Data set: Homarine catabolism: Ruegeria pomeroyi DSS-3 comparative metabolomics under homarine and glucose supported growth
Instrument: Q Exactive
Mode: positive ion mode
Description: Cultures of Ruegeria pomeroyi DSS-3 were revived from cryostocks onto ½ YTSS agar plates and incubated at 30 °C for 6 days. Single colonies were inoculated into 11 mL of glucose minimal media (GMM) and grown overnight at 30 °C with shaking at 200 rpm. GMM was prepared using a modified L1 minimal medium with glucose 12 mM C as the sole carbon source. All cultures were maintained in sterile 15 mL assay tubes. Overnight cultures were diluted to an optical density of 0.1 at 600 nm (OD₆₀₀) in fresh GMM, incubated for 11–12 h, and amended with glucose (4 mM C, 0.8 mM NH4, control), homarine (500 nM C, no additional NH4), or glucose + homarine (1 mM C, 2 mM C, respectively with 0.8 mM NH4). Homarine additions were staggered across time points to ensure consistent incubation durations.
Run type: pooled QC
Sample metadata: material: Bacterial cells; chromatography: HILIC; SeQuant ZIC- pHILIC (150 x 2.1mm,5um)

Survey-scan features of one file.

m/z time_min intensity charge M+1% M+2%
120.0780 7.14 5.6e4 - - -
168.0656 7.14 2.2e4 - - -
292.0356 7.14 2.0e4 - - -
92.0611 7.14 1.9e4 - - -
188.9578 7.14 1.7e4 - - -
171.0844 7.16 4.7e4 - - -
250.1780 7.16 3.0e4 - - -
151.0944 7.19 5.8e4 - - -
235.0806 7.19 5.7e4 - - -
128.9537 7.19 4.1e4 - - -
206.1024 7.19 2.9e4 - - -
172.0969 7.19 2.9e4 - - -
199.1806 7.19 1.9e4 - - -
188.1282 7.19 1.6e4 - - -
137.0821 7.20 7.3e4 - - -
119.0717 7.20 6.5e4 - - -
162.0088 7.20 4.5e4 - - -
251.2231 7.20 1.5e4 - - -
143.0816 7.22 2.8e4 - - -
144.0656 7.22 2.4e4 - - -
85.3370 7.22 2.4e4 - - -
187.1442 7.22 2.1e4 - - -
154.0444 7.22 1.6e4 - - -
198.1251 7.23 1.6e5 - - -
166.0500 7.23 3.1e4 - - -
367.0941 7.23 2.4e4 - - -
356.1024 7.23 2.2e4 - - -
152.1008 7.25 1.3e5 - - -
356.8805 7.25 2.3e4 - - -
87.1370 7.26 8.3e4 - - -
188.0319 7.26 4.2e4 - - -
164.0070 7.26 2.6e4 - - -
165.1469 7.26 2.5e4 - - -
166.0832 7.28 4.5e4 - - -
143.1853 7.28 3.5e4 - - -
155.0815 7.28 3.3e4 - - -
115.1232 7.28 2.4e4 - - -
198.1126 7.28 1.5e4 - - -
152.0707 7.29 6.3e4 - - -
294.1184 7.29 5.1e4 - - -
257.1493 7.29 2.1e4 - - -
86.1298 7.31 1.5e5 - - -
316.1003 7.31 7.8e4 - - -
90.0457 7.31 7.1e4 - - -
137.0541 7.31 6.6e4 - - -
62.9825 7.31 4.4e4 - - -
85.3371 7.31 3.2e4 - - -
150.0584 7.32 1.7e5 - - -
225.2074 7.32 1.3e5 - - -
172.9766 7.32 9.5e4 - - -
64.0302 7.32 4.9e4 - - -
133.0320 7.32 4.6e4 - - -
202.2112 7.32 3.1e4 - - -
84.9291 7.32 2.9e4 - - -
112.1124 7.32 2.8e4 - - -
126.1590 7.34 1.0e5 - - -
276.1077 7.34 5.4e4 - - -
197.0412 7.34 4.9e4 - - -
179.1624 7.34 2.8e4 - - -
173.1287 7.34 2.5e4 - - -
175.1015 7.36 1.0e5 - - -
102.0554 7.36 7.5e4 - - -
400.8875 7.36 4.9e4 - - -
280.0976 7.36 4.2e4 - - -
198.1489 7.36 4.1e4 - - -
231.0546 7.37 1.0e5 - - -
193.0948 7.37 6.1e4 - - -
138.0465 7.37 6.0e4 - - -
420.3320 7.37 3.2e4 - - -
139.0938 7.37 2.9e4 - - -
152.1009 7.39 1.0e5 - - -
158.0750 7.39 8.7e4 - - -
99.0383 7.39 7.1e4 - - -
154.0768 7.39 5.1e4 - - -
119.9916 7.39 4.1e4 - - -
226.8657 7.39 3.9e4 - - -
234.1853 7.39 2.9e4 - - -
80.9485 7.39 2.6e4 - - -
250.0510 7.40 1.6e5 - - -
116.0453 7.40 6.4e4 - - -
142.0800 7.40 6.2e4 - - -
284.1968 7.40 3.9e4 - - -
104.0374 7.40 2.8e4 - - -
123.8118 7.40 2.4e4 - - -
154.1226 7.40 2.3e4 - - -
228.0916 7.42 6.4e4 - - -
265.1364 7.42 4.3e4 - - -
256.2634 7.42 3.1e4 - - -
155.0042 7.42 2.6e4 - - -
243.2065 7.42 2.5e4 - - -
99.0252 7.43 1.0e5 - - -
232.0924 7.43 8.2e4 - - -
227.0652 7.43 6.0e4 - - -
454.3824 7.43 3.8e4 - - -
474.8937 7.43 3.2e4 - - -
65.0268 7.43 2.5e4 - - -
160.0970 7.43 2.1e4 - - -
134.1024 7.45 1.4e5 - - -
180.0570 7.45 4.8e4 - - -
278.9031 7.45 3.9e4 - - -
174.1257 7.45 3.0e4 - - -
157.1701 7.47 6.5e4 - - -
384.3584 7.47 4.1e4 - - -
445.1648 7.47 4.1e4 - - -
198.1853 7.47 3.5e4 - - -
537.1656 7.47 2.8e4 - - -
236.0729 7.48 4.3e4 - - -
112.0761 7.48 2.6e4 - - -
115.0949 7.48 2.0e4 - - -
126.0915 7.50 2.2e4 - - -
69.0706 7.50 1.9e4 - - -
136.0216 7.51 4.4e4 - - -
158.1540 7.51 3.2e4 - - -
106.0752 7.51 3.0e4 - - -
180.0447 7.51 2.9e4 - - -
139.0502 7.53 6.3e4 - - -
133.1052 7.53 4.9e4 - - -
182.0481 7.53 3.8e4 - - -
148.1122 7.53 3.8e4 - - -
133.0762 7.53 2.4e4 - - -
136.0870 7.53 2.3e4 - - -
152.0818 7.53 2.2e4 - - -
64.0165 7.54 1.5e5 - - -
115.0869 7.54 2.7e4 - - -
152.0474 7.56 8.0e4 - - -
88.0974 7.56 4.4e4 - - -
136.9943 7.56 4.1e4 - - -
244.2636 7.56 2.4e4 - - -
126.8953 7.57 8.1e4 - - -
180.3805 7.57 6.0e4 - - -
181.6457 7.57 5.4e4 - - -
69.0455 7.57 3.6e4 - - -
115.9480 7.59 4.9e4 - - -
329.2799 7.59 4.7e4 - - -
156.1020 7.59 4.6e4 - - -
113.0461 7.59 4.0e4 - - -
104.9685 7.59 3.2e4 - - -
137.1075 7.59 3.1e4 - - -
133.0632 7.59 2.5e4 - - -
136.0619 7.60 8.7e4 - - -
335.9852 7.60 6.6e4 - - -
337.9829 7.60 6.4e4 - - -
125.1070 7.60 6.1e4 - - -
150.9646 7.60 3.7e4 - - -
423.1826 7.60 3.6e4 - - -
478.8650 7.60 3.5e4 - - -
60.0816 7.60 2.0e4 - - -
391.2843 7.62 9.5e4 - - -
163.0010 7.62 3.7e4 - - -
84.0580 7.62 3.5e4 - - -
90.9165 7.62 2.8e4 - - -
116.1073 7.62 2.4e4 - - -
119.9916 7.63 1.5e5 - - -
165.9881 7.63 1.1e5 - - -
100.9372 7.63 4.7e4 - - -
342.2022 7.63 4.5e4 - - -
66.0346 7.63 4.4e4 - - -
172.0968 7.63 4.4e4 - - -
166.0864 7.63 3.7e4 - - -
135.0106 7.63 3.6e4 - - -
110.0604 7.63 3.5e4 - - -
396.9159 7.63 3.2e4 - - -
142.8694 7.65 4.8e4 - - -
198.1489 7.65 3.4e4 - - -
243.2068 7.65 3.2e4 - - -
126.8955 7.67 1.4e5 - - -
129.0661 7.68 1.6e5 - - -
176.0927 7.68 1.5e5 - - -
109.0764 7.68 1.2e5 - - -
239.0646 7.68 1.1e5 - - -
157.0972 7.68 1.1e5 - - -
100.0398 7.68 8.9e4 - - -
141.0659 7.68 8.2e4 - - -
199.1271 7.68 6.4e4 - - -
396.3950 7.68 4.0e4 - - -
286.2487 7.68 3.2e4 - - -
128.0708 7.68 3.2e4 - - -
146.0815 7.68 2.9e4 - - -
279.1589 7.70 4.2e4 - - -
284.1969 7.70 3.5e4 - - -
113.1077 7.71 9.8e4 - - -
313.1756 7.71 4.9e4 - - -
211.1694 7.71 3.5e4 - - -
179.1260 7.71 2.8e4 - - -
172.1162 7.73 1.5e5 - - -
166.0500 7.73 4.9e4 - - -
145.9856 7.73 4.5e4 - - -
371.3266 7.73 2.9e4 - - -
384.3582 7.73 2.5e4 - - -
188.0708 7.74 1.1e5 - - -
205.0974 7.74 1.0e5 - - -
176.1395 7.74 6.7e4 - - -
229.1992 7.74 5.0e4 - - -
140.0343 7.74 3.7e4 - - -
119.0836 7.74 3.0e4 - - -
126.0528 7.74 2.3e4 - - -
179.1625 7.74 2.3e4 - - -
100.1126 7.76 1.6e5 - - -
96.0813 7.76 3.2e4 - - -
299.2218 7.76 2.3e4 - - -
125.1070 7.78 9.3e4 - - -
120.1021 7.78 7.6e4 - - -
391.9606 7.78 4.0e4 - - -
208.1698 7.78 2.7e4 - - -
164.1364 7.78 2.6e4 - - -
198.1280 7.78 2.4e4 - - -
144.1020 7.79 1.4e5 - - -
62.0730 7.79 1.1e5 - - -
199.0377 7.79 6.8e4 - - -
96.0449 7.79 4.2e4 - - -
234.1854 7.79 3.7e4 - - -
307.0439 7.79 3.6e4 - - -
123.7420 7.79 3.5e4 - - -
191.0851 7.79 3.2e4 - - -
315.3007 7.79 2.7e4 - - -
158.1541 7.79 2.6e4 - - -
192.1749 7.79 2.5e4 - - -
311.2332 7.79 2.2e4 - - -
475.2975 7.79 2.2e4 - - -
291.0699 7.81 1.1e5 - - -
197.0398 7.81 8.1e4 - - -
125.1096 7.81 5.5e4 - - -
506.7936 7.81 3.7e4 - - -
104.0374 7.81 3.6e4 - - -
508.7914 7.81 3.2e4 - - -
226.8619 7.81 2.8e4 - - -
112.0761 7.81 2.7e4 - - -
288.2897 7.81 2.4e4 - - -
340.3482 7.81 2.0e4 - - -
372.1515 7.82 3.3e4 - - -
398.3741 7.82 2.0e4 - - -
116.9849 7.84 4.4e4 - - -
315.8453 7.84 2.9e4 - - -
188.1283 7.84 2.0e4 - - -
273.0762 7.84 1.6e4 - - -
269.0881 7.85 1.7e5 1 14 -
336.3260 7.85 4.3e4 - - -
513.7469 7.85 4.0e4 - - -
133.0722 7.85 3.3e4 - - -
312.8878 7.85 3.3e4 - - -
268.1041 7.85 3.1e4 - - -
511.7489 7.85 2.7e4 - - -
98.0969 7.85 1.6e4 - - -
394.3526 7.85 1.5e4 - - -
208.1161 7.87 1.7e5 1 8 -
114.9868 7.87 4.8e4 - - -
605.7439 7.87 4.6e4 - - -
607.7418 7.87 4.0e4 - - -
148.1122 7.87 3.0e4 - - -
603.7458 7.87 2.7e4 - - -
193.1587 7.87 2.6e4 - - -
292.0733 7.87 1.8e4 - - -
204.1235 7.87 1.7e4 - - -
601.7480 7.87 1.6e4 - - -
60.0674 7.87 1.6e4 - - -
152.0567 7.88 4.3e4 - - -
167.1068 7.88 2.3e4 - - -
162.1278 7.88 1.7e4 - - -
510.7896 7.88 1.6e4 - - -
165.1388 7.88 1.6e4 - - -
141.0339 7.90 4.1e4 - - -
310.8900 7.90 3.8e4 - - -
612.6972 7.90 2.2e4 - - -
192.0927 7.90 1.6e4 - - -
202.1803 7.90 1.5e4 - - -
127.0729 7.92 8.8e4 - - -
137.0823 7.93 4.8e4 - - -
163.0980 7.93 2.7e4 - - -
199.1271 7.93 2.3e4 - - -
180.1020 7.93 1.8e4 - - -
537.1665 7.93 1.6e4 - - -
99.0670 7.93 1.6e4 - - -
284.2948 7.95 1.5e4 - - -
189.1388 7.95 1.5e4 - - -
102.0343 7.98 1.6e4 - - -
142.0864 8.00 1.7e4 - - -
176.1112 8.03 1.6e4 - - -
81.0454 8.05 9.5e4 - - -
154.0445 8.05 2.1e4 - - -
178.0724 8.06 3.1e4 - - -
93.1378 8.10 1.4e5 - - -
158.0813 8.10 5.7e4 - - -
120.0558 8.10 1.5e4 - - -
106.0528 8.11 4.1e4 - - -
92.1315 8.11 3.8e4 - - -
126.0528 8.11 1.8e4 - - -
152.0707 8.11 1.6e4 - - -
138.1365 8.13 1.7e5 - - -
137.1303 8.13 4.2e4 - - -
136.9710 8.16 3.1e4 - - -
165.9240 8.18 3.2e4 - - -
89.0603 8.20 1.5e4 - - -
87.0923 8.21 1.5e5 - - -
151.0975 8.21 1.5e5 - - -
85.0767 8.21 1.3e5 - - -
126.0664 8.21 1.2e5 - - -
154.0976 8.21 1.1e5 - - -
102.0667 8.21 1.1e5 - - -
111.0921 8.21 1.0e5 - - -
149.0823 8.21 1.0e5 - - -
85.1328 8.21 1.0e5 - - -
117.0662 8.21 9.1e4 - - -
84.0563 8.21 9.1e4 - - -
89.0716 8.21 9.1e4 - - -
141.0771 8.21 8.4e4 - - -
139.0971 8.21 7.7e4 - - -
126.1028 8.21 7.3e4 - - -
100.0510 8.21 7.3e4 - - -
115.0870 8.21 6.9e4 - - -
150.1027 8.21 6.9e4 - - -
108.0560 8.21 6.3e4 - - -
202.1085 8.21 5.8e4 - - -
178.1083 8.21 5.6e4 - - -
128.0821 8.21 5.3e4 - - -
206.1031 8.21 4.2e4 - - -
99.0922 8.21 3.6e4 - - -
129.1025 8.21 3.5e4 - - -
117.1026 8.21 3.4e4 - - -
142.0613 8.21 3.1e4 - - -
188.0925 8.21 3.0e4 - - -
121.0763 8.21 2.9e4 - - -
234.1343 8.21 2.7e4 - - -
233.1125 8.21 2.3e4 - - -
135.0666 8.21 2.0e4 - - -
85.0403 8.21 2.0e4 - - -
185.1284 8.21 2.0e4 - - -
173.0923 8.21 1.6e4 - - -
231.1233 8.21 1.5e4 - - -
169.0973 8.23 1.5e4 - - -
88.0763 8.24 1.5e5 - - -
135.0847 8.24 2.5e4 - - -
83.0862 8.24 2.0e4 - - -
119.0828 8.28 4.7e4 - - -
102.0554 8.28 3.3e4 - - -
439.8913 8.28 2.4e4 - - -
274.9318 8.28 1.9e4 - - -
162.1124 8.28 1.8e4 - - -
235.9131 8.28 1.5e4 - - -
124.8975 8.29 1.4e5 - - -
166.0864 8.29 2.9e4 - - -
233.9149 8.29 1.7e4 - - -
60.0673 8.29 1.5e4 - - -
62.9825 8.31 1.7e4 - - -
126.8955 8.32 1.4e5 - - -
120.0658 8.32 3.5e4 - - -
162.0088 8.32 1.6e4 - - -
127.0729 8.34 9.4e4 - - -
139.0179 8.34 8.4e4 - - -
337.9831 8.34 4.7e4 - - -
106.0753 8.34 2.8e4 - - -
257.1498 8.34 2.0e4 - - -
261.1212 8.36 9.9e4 1 14 -
250.0511 8.36 9.2e4 1 9 -
140.8713 8.36 4.3e4 - - -
316.1884 8.36 3.8e4 - - -
235.0806 8.36 3.7e4 - - -
182.0481 8.36 3.5e4 - - -
236.0730 8.36 3.1e4 - - -
396.9162 8.36 2.6e4 - - -
188.0320 8.36 2.1e4 - - -
367.0940 8.36 1.8e4 - - -
140.0375 8.36 1.7e4 - - -
351.9592 8.36 1.6e4 - - -
335.9853 8.37 5.0e4 - - -
97.9918 8.37 3.4e4 - - -
147.0805 8.37 2.7e4 - - -
342.2025 8.37 2.5e4 - - -
266.1001 8.37 2.2e4 - - -
189.1235 8.37 2.0e4 - - -
278.9031 8.37 1.9e4 - - -
216.0666 8.37 1.8e4 - - -
87.0640 8.39 2.5e4 - - -
474.8937 8.41 2.6e4 - - -
423.1828 8.41 1.8e4 - - -
400.8875 8.42 4.3e4 - - -
445.1649 8.42 2.1e4 - - -
397.2698 8.42 2.0e4 - - -
193.0948 8.44 3.2e4 - - -
360.1806 8.44 1.5e4 - - -
159.0765 8.46 4.2e4 - - -
180.0445 8.46 3.2e4 - - -
182.0674 8.46 2.3e4 - - -
133.0762 8.49 2.2e4 - - -
552.8708 8.50 2.9e4 - - -
332.1856 8.50 1.8e4 - - -
106.0529 8.52 3.9e4 - - -
266.0749 8.53 5.0e4 - - -
289.1507 8.53 2.2e4 - - -
140.0537 8.53 1.6e4 - - -
80.9485 8.55 1.2e5 - - -
245.0960 8.55 3.1e4 - - -
113.0542 8.55 1.9e4 - - -
191.9991 8.55 1.9e4 - - -
351.9913 8.55 1.5e4 - - -
294.0327 8.57 2.6e4 - - -
438.3790 8.57 1.5e4 - - -
126.1028 8.58 1.7e5 - - -
127.0868 8.58 1.5e5 - - -
145.0972 8.58 1.5e5 - - -
164.0930 8.58 1.4e5 - - -
